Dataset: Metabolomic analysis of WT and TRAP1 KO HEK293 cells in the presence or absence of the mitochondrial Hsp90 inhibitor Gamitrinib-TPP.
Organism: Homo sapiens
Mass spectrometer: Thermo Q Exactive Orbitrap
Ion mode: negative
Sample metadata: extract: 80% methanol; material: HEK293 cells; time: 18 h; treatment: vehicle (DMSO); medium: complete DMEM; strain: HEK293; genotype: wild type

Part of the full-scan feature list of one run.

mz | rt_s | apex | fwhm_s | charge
117.929 | 1037 | 2.1e5 | 34 | -
114.934 | 1037 | 9.9e4 | 31 | -
194.897 | 1037 | 4.4e4 | 33 | -
216.854 | 1037 | 3.1e4 | 26 | -
124.040 | 1039 | 2.0e5 | 371 | -
316.889 | 1040 | 3.1e4 | 68 | -
258.921 | 1042 | 5.5e4 | 193 | -
194.989 | 1043 | 3.2e4 | 104 | -
155.009 | 1044 | 3.3e4 | 55 | -
356.898 | 1044 | 2.8e4 | 59 | -
419.988 | 1046 | 1.8e5 | 14 | -
274.873 | 1046 | 7.3e4 | 46 | -
446.030 | 1046 | 6.4e4 | 14 | -
141.023 | 1046 | 4.0e4 | 22 | -
151.051 | 1046 | 3.6e4 | 318 | -
505.967 | 1046 | 3.6e4 | 14 | -
119.039 | 1046 | 2.8e4 | 45 | -
380.001 | 1046 | 2.7e4 | 14 | -
240.052 | 1047 | 3.5e5 | 17 | 1
462.004 | 1047 | 1.4e5 | 16 | -
424.036 | 1047 | 1.4e5 | 17 | 1
440.022 | 1047 | 1.1e5 | 14 | 1
483.986 | 1047 | 1.1e5 | 17 | -
80.018 | 1047 | 6.0e4 | 14 | -
216.051 | 1047 | 4.8e4 | 16 | -
503.015 | 1047 | 3.3e4 | 10 | -
353.036 | 1047 | 2.8e4 | 9 | -
110.025 | 1048 | 1.5e5 | 200 | -
358.019 | 1048 | 7.6e4 | 17 | -
418.040 | 1048 | 7.0e4 | 14 | -
291.028 | 1048 | 5.9e4 | 261 | -
386.009 | 1048 | 5.8e4 | 17 | -
424.048 | 1048 | 5.7e4 | 16 | -
641.138 | 1048 | 5.6e4 | 14 | -
380.029 | 1048 | 4.2e4 | 12 | -
196.062 | 1048 | 3.9e4 | 20 | -
364.027 | 1050 | 1.5e5 | 17 | 1
320.088 | 1050 | 4.5e4 | 16 | -
663.120 | 1050 | 3.7e4 | 8 | -
420.990 | 1050 | 3.6e4 | 13 | -
423.040 | 1050 | 3.5e4 | 16 | -
284.041 | 1050 | 3.2e4 | 16 | -
96.988 | 1050 | 3.2e4 | 260 | -
468.011 | 1050 | 3.2e4 | 14 | -
111.020 | 1051 | 3.6e5 | 397 | -
502.014 | 1051 | 1.2e5 | 20 | -
135.032 | 1051 | 4.5e4 | 107 | -
408.891 | 1051 | 4.5e4 | 185 | -
198.954 | 1051 | 3.3e4 | 173 | -
173.009 | 1051 | 2.8e4 | 20 | -
172.062 | 1052 | 4.9e4 | 22 | -
141.012 | 1052 | 4.5e4 | 55 | -
501.017 | 1052 | 3.5e4 | 20 | -
194.902 | 1054 | 8.5e4 | 17 | -
238.981 | 1054 | 2.8e4 | 13 | -
120.035 | 1055 | 1.3e5 | 405 | -
89.022 | 1055 | 2.9e4 | 14 | -
129.056 | 1056 | 4.8e5 | 92 | -
98.967 | 1060 | 4.9e4 | 184 | -
356.910 | 1061 | 2.8e4 | 152 | -
172.965 | 1061 | 2.8e4 | 11 | -
364.961 | 1063 | 8.5e4 | 145 | -
412.863 | 1065 | 3.7e4 | 106 | -
492.653 | 1067 | 3.5e4 | 13 | -
119.039 | 1067 | 2.8e4 | 73 | -
121.031 | 1068 | 4.9e5 | 474 | -
253.924 | 1068 | 9.1e4 | 74 | -
330.902 | 1069 | 3.2e5 | 71 | -
312.891 | 1069 | 2.5e5 | 69 | -
390.869 | 1069 | 5.4e4 | 67 | -
332.899 | 1069 | 2.9e4 | 65 | -
71.014 | 1075 | 2.7e4 | 120 | -
200.912 | 1076 | 2.7e4 | 83 | -
95.976 | 1077 | 1.4e5 | 92 | -
186.934 | 1077 | 3.9e4 | 82 | -
89.027 | 1077 | 2.7e4 | 16 | -
154.948 | 1079 | 3.4e5 | 16 | -
196.976 | 1079 | 9.1e4 | 16 | -
218.964 | 1079 | 4.3e4 | 167 | -
313.891 | 1079 | 4.2e4 | 53 | -
164.952 | 1079 | 3.2e4 | 73 | -
152.047 | 1079 | 2.9e4 | 237 | -
234.914 | 1080 | 3.9e5 | 81 | -
293.891 | 1081 | 3.4e4 | 83 | -
194.902 | 1081 | 3.2e4 | 8 | -
135.945 | 1083 | 4.7e5 | 82 | -
162.956 | 1084 | 6.1e4 | 74 | -
186.518 | 1084 | 4.6e4 | 21 | -
486.877 | 1084 | 3.1e4 | 77 | -
418.902 | 1085 | 4.1e4 | 92 | -
337.899 | 1087 | 5.6e4 | 115 | -
236.993 | 1087 | 3.1e4 | 163 | -
430.874 | 1089 | 4.7e4 | 116 | -
141.012 | 1091 | 4.5e4 | 67 | -
252.884 | 1092 | 2.8e4 | 87 | -
314.888 | 1092 | 2.7e4 | 60 | -
310.902 | 1093 | 2.8e5 | 89 | -
137.941 | 1093 | 2.0e5 | 81 | -
484.880 | 1093 | 1.6e5 | 78 | -
269.942 | 1093 | 1.3e5 | 89 | -
348.912 | 1093 | 1.2e5 | 71 | 1
408.880 | 1093 | 6.0e4 | 37 | -
396.865 | 1093 | 5.4e4 | 74 | -
426.890 | 1093 | 5.4e4 | 53 | -
347.919 | 1093 | 4.6e4 | 85 | -
331.901 | 1093 | 4.3e4 | 62 | -
155.009 | 1093 | 3.6e4 | 49 | -
154.026 | 1093 | 3.5e4 | 345 | -
336.899 | 1094 | 2.4e5 | 141 | -
370.869 | 1094 | 9.9e4 | 86 | 1
414.876 | 1094 | 7.1e4 | 48 | 1
474.843 | 1094 | 6.8e4 | 71 | -
562.860 | 1094 | 4.8e4 | 74 | -
236.911 | 1094 | 2.9e4 | 77 | -
172.965 | 1094 | 2.8e4 | 12 | -
276.932 | 1096 | 6.9e4 | 189 | -
470.895 | 1096 | 4.4e4 | 79 | -
254.961 | 1098 | 1.3e5 | 154 | -
124.007 | 1100 | 4.9e4 | 26 | -
124.991 | 1100 | 4.9e4 | 216 | -
302.001 | 1100 | 3.8e4 | 87 | -
434.928 | 1100 | 2.9e4 | 103 | -
184.938 | 1102 | 8.8e4 | 82 | -
155.009 | 1102 | 3.5e4 | 26 | -
119.039 | 1102 | 2.8e4 | 50 | -
283.029 | 1105 | 5.9e4 | 138 | -
252.486 | 1105 | 3.2e4 | 17 | -
329.925 | 1105 | 3.0e4 | 104 | -
76.970 | 1108 | 3.0e4 | 70 | -
330.922 | 1108 | 2.8e4 | 41 | -
154.948 | 1109 | 3.6e5 | 21 | -
351.861 | 1109 | 3.4e4 | 32 | -
172.966 | 1109 | 3.4e4 | 9 | -
139.938 | 1109 | 3.4e4 | 79 | -
338.897 | 1110 | 4.3e4 | 116 | -
149.061 | 1110 | 3.3e4 | 201 | -
314.928 | 1112 | 3.4e4 | 135 | -
212.929 | 1112 | 3.4e4 | 85 | -
118.970 | 1113 | 4.2e4 | 96 | -
292.959 | 1114 | 7.9e4 | 106 | -
166.054 | 1114 | 3.7e4 | 91 | -
138.988 | 1114 | 3.5e4 | 166 | -
430.836 | 1114 | 2.8e4 | 50 | -
387.027 | 1116 | 6.4e4 | 86 | -
214.969 | 1116 | 3.8e4 | 183 | -
190.015 | 1116 | 3.8e4 | 272 | -
207.009 | 1116 | 2.9e4 | 81 | -
110.940 | 1117 | 5.5e4 | 66 | -
336.964 | 1117 | 4.7e4 | 94 | -
155.009 | 1117 | 3.4e4 | 42 | -
485.880 | 1118 | 4.1e4 | 75 | -
172.970 | 1118 | 3.0e4 | 112 | -
342.979 | 1118 | 2.8e4 | 145 | -
328.985 | 1120 | 4.3e4 | 87 | -
89.027 | 1120 | 2.7e4 | 5 | -
408.901 | 1122 | 7.6e4 | 54 | -
488.906 | 1122 | 6.4e4 | 79 | -
95.980 | 1122 | 2.7e4 | 91 | -
292.892 | 1124 | 1.4e5 | 87 | -
214.981 | 1124 | 9.9e4 | 160 | -
388.892 | 1124 | 7.6e4 | 104 | -
335.902 | 1124 | 7.1e4 | 111 | -
311.902 | 1124 | 6.2e4 | 86 | -
557.177 | 1124 | 6.1e4 | 15 | 2
234.922 | 1124 | 5.8e4 | 86 | -
466.870 | 1124 | 3.4e4 | 82 | -
234.983 | 1124 | 2.9e4 | 87 | -
194.902 | 1124 | 2.7e4 | 16 | -
154.948 | 1125 | 3.8e5 | 19 | -
340.923 | 1126 | 5.3e4 | 82 | -
286.974 | 1126 | 3.5e4 | 108 | -
116.973 | 1128 | 1.1e5 | 158 | -
141.012 | 1128 | 5.3e4 | 74 | -
172.950 | 1128 | 3.5e4 | 91 | -
312.900 | 1128 | 3.3e4 | 89 | -
224.024 | 1128 | 2.8e4 | 86 | -
233.924 | 1129 | 9.7e4 | 86 | -
204.971 | 1129 | 6.4e4 | 115 | -
180.018 | 1129 | 3.9e4 | 130 | -
141.013 | 1130 | 4.0e4 | 36 | -
76.970 | 1130 | 3.2e4 | 28 | -
328.925 | 1132 | 1.6e5 | 116 | -
137.004 | 1132 | 1.5e5 | 147 | -
334.969 | 1132 | 4.1e4 | 112 | -
452.939 | 1133 | 2.7e4 | 67 | -
286.912 | 1136 | 2.1e5 | 82 | -
263.035 | 1136 | 1.0e5 | 137 | -
534.888 | 1136 | 4.3e4 | 87 | -
141.023 | 1136 | 4.1e4 | 8 | -
172.966 | 1136 | 3.2e4 | 5 | -
119.039 | 1136 | 2.8e4 | 5 | -
223.020 | 1137 | 3.6e5 | 212 | -
256.992 | 1137 | 2.4e5 | 163 | -
305.023 | 1137 | 1.4e5 | 107 | -
299.002 | 1137 | 8.4e4 | 124 | -
143.021 | 1137 | 5.9e4 | 233 | -
345.016 | 1137 | 4.4e4 | 69 | -
287.912 | 1137 | 3.5e4 | 66 | -
155.009 | 1137 | 3.0e4 | 13 | -
220.945 | 1137 | 2.7e4 | 91 | -
